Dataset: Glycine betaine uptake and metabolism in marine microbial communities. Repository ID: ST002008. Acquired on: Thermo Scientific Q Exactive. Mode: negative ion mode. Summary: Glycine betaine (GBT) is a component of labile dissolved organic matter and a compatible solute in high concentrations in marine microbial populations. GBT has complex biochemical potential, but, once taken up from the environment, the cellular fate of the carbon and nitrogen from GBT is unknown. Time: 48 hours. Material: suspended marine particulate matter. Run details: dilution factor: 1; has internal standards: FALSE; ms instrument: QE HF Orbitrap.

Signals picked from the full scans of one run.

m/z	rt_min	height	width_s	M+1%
60.988	20.77	3.7e6	2	-
61.001	20.77	1.2e6	3	-
60.988	20.78	5.3e6	2	-
60.983	20.78	1.1e6	2	-
60.983	20.79	1.1e6	5	-
60.988	20.80	3.3e6	3	-
106.040	20.82	5.1e6	2	-
83.024	20.82	2.1e6	2	-
109.040	20.82	1.9e6	2	-
107.035	20.82	1.8e6	2	-
132.056	20.82	7.5e5	4	-
60.008	20.87	1.9e6	3	4
61.987	20.91	4.5e6	13	-
60.995	20.98	2.1e6	2	-
60.008	20.98	1.5e6	3	7
61.001	20.98	1.2e6	2	-
60.988	20.99	5.5e6	2	-
60.996	21.00	5.5e6	3	-
60.983	21.00	1.0e6	4	-
132.056	21.02	8.5e5	4	-
60.008	21.04	1.7e6	3	-
214.071	21.04	1.2e6	37	-
60.995	21.06	2.7e6	4	-
60.989	21.07	2.4e6	4	-
60.983	21.07	1.3e6	6	-
60.008	21.09	1.7e6	7	-
106.040	21.12	5.3e6	11	-
107.035	21.12	1.9e6	4	-
145.051	21.12	8.8e5	2	-
91.029	21.12	8.8e5	3	-
132.056	21.12	8.7e5	3	-
68.013	21.12	7.2e5	2	-
65.013	21.12	6.8e5	4	-
61.001	21.15	1.2e6	2	-
61.987	21.17	4.5e6	15	-
60.989	21.17	2.9e6	7	5
60.995	21.17	2.8e6	5	3
61.000	21.17	1.1e6	3	-
60.990	21.17	1.0e6	7	-
60.988	21.18	4.6e6	3	3
60.983	21.18	1.3e6	4	-
61.001	21.21	1.2e6	4	-
60.008	21.23	1.6e6	3	-
60.983	21.23	1.3e6	4	-
61.001	21.23	8.2e5	6	-
60.996	21.24	2.4e6	3	-
60.995	21.25	2.5e6	4	-
60.988	21.25	1.6e6	3	-
60.996	21.25	5.4e6	3	-
60.983	21.25	1.1e6	2	-
90.970	21.26	1.6e6	37	-
61.987	21.27	4.2e6	11	-
107.035	21.27	1.8e6	4	-
68.013	21.27	7.9e5	2	-
91.029	21.27	7.5e5	4	-
94.992	21.28	1.3e6	56	-
60.008	21.31	1.6e6	6	9
60.988	21.33	5.3e6	2	-
60.989	21.33	1.7e6	3	-
60.983	21.33	8.3e5	2	-
60.989	21.34	2.4e6	2	-
61.001	21.34	1.2e6	2	-
60.988	21.36	5.5e6	3	-
60.989	21.36	2.2e6	4	-
61.001	21.36	1.3e6	2	-
60.995	21.38	2.2e6	3	-
60.983	21.39	1.2e6	4	-
60.988	21.40	5.5e6	4	-
60.996	21.40	5.7e6	2	-
60.989	21.40	3.0e6	3	-
60.995	21.40	2.9e6	3	-
61.001	21.40	1.3e6	5	-
60.008	21.41	1.8e6	4	6
60.983	21.41	1.3e6	3	-
61.001	21.42	1.2e6	3	-
60.995	21.44	2.3e6	8	-
60.983	21.44	1.1e6	3	-
83.024	21.46	2.4e6	3	-
312.915	21.46	1.0e6	3	-
65.013	21.46	9.0e5	3	-
272.922	21.49	2.3e6	5	-
96.987	21.50	3.0e6	6	-
140.977	21.50	2.5e6	5	-
60.008	21.50	2.2e6	5	6
506.833	21.51	5.7e6	3	-
80.011	21.51	5.1e6	8	-
144.975	21.51	4.6e6	4	-
184.967	21.51	4.0e6	6	-
612.797	21.51	4.0e6	3	-
60.988	21.51	3.8e6	2	-
206.950	21.51	2.3e6	4	-
546.826	21.51	2.3e6	3	6
202.952	21.51	2.1e6	4	-
145.983	21.51	2.0e6	6	-
60.983	21.51	1.4e6	5	-
60.989	21.51	1.2e6	7	-
559.815	21.51	6.5e5	2	-
60.988	21.52	4.6e6	2	-
60.995	21.52	2.8e6	2	-
173.083	21.53	7.0e5	3	-
124.051	21.54	5.7e6	4	-
118.040	21.54	5.7e6	3	-
105.045	21.54	5.6e6	3	6
110.035	21.54	5.5e6	4	-
163.062	21.54	5.4e6	3	-
117.020	21.54	5.1e6	4	-
132.056	21.54	5.0e6	3	-
120.056	21.54	4.7e6	3	-
130.040	21.54	4.4e6	3	-
81.045	21.54	4.2e6	3	-
121.051	21.54	4.2e6	3	-
116.024	21.54	4.2e6	4	-
146.035	21.54	4.2e6	4	-
149.046	21.54	3.9e6	4	-
123.055	21.54	3.9e6	3	-
175.062	21.54	3.8e6	3	-
150.066	21.54	3.6e6	3	-
133.051	21.54	3.5e6	3	-
161.046	21.54	3.4e6	4	-
82.040	21.54	3.3e6	3	-
162.067	21.54	3.1e6	4	-
157.051	21.54	2.9e6	3	-
111.055	21.54	2.7e6	4	-
173.046	21.54	2.5e6	4	-
139.050	21.54	2.4e6	3	-
166.062	21.54	2.3e6	5	-
147.030	21.54	2.3e6	3	-
187.062	21.54	2.2e6	3	-
159.067	21.54	2.2e6	4	-
135.030	21.54	2.2e6	3	-
147.067	21.54	2.2e6	4	-
98.035	21.54	2.1e6	3	-
177.078	21.54	1.8e6	4	-
132.019	21.54	1.7e6	3	-
151.051	21.54	1.7e6	3	-
138.066	21.54	1.7e6	3	-
189.078	21.54	1.6e6	4	-
191.057	21.54	1.6e6	3	-
171.067	21.54	1.5e6	3	-
104.024	21.54	1.5e6	2	-
202.073	21.54	1.5e6	4	-
108.056	21.54	1.4e6	4	-
135.055	21.54	1.4e6	3	-
193.073	21.54	1.3e6	3	-
154.061	21.54	1.3e6	3	-
188.057	21.54	1.2e6	4	-
96.056	21.54	1.0e6	3	-
165.041	21.54	9.7e5	3	-
144.056	21.54	9.4e5	3	-
186.078	21.54	9.1e5	4	-
174.067	21.54	8.9e5	3	-
94.040	21.54	8.4e5	2	-
216.089	21.54	8.4e5	4	-
163.051	21.54	7.7e5	3	-
185.046	21.54	7.7e5	3	-
146.072	21.54	7.4e5	4	-
172.051	21.54	7.3e5	3	-
112.051	21.54	7.3e5	2	-
85.040	21.54	6.8e5	3	-
218.068	21.54	6.6e5	3	-
156.031	21.54	6.5e5	2	-
142.040	21.54	6.4e5	2	-
164.046	21.55	4.0e6	4	4
133.040	21.55	3.5e6	3	-
160.051	21.55	3.2e6	3	-
89.013	21.55	2.9e6	3	-
176.046	21.55	2.1e6	5	-
159.031	21.55	2.0e6	3	-
178.062	21.55	1.9e6	3	-
118.004	21.55	1.7e6	3	-
158.035	21.55	1.5e6	3	-
205.073	21.55	1.5e6	3	-
179.057	21.55	1.5e6	4	-
177.041	21.55	1.1e6	3	-
144.020	21.55	9.0e5	3	-
200.058	21.55	8.4e5	3	-
189.041	21.55	7.4e5	3	-
141.020	21.55	8.8e5	3	-
190.062	21.55	8.6e5	3	-
217.073	21.55	6.7e5	3	-
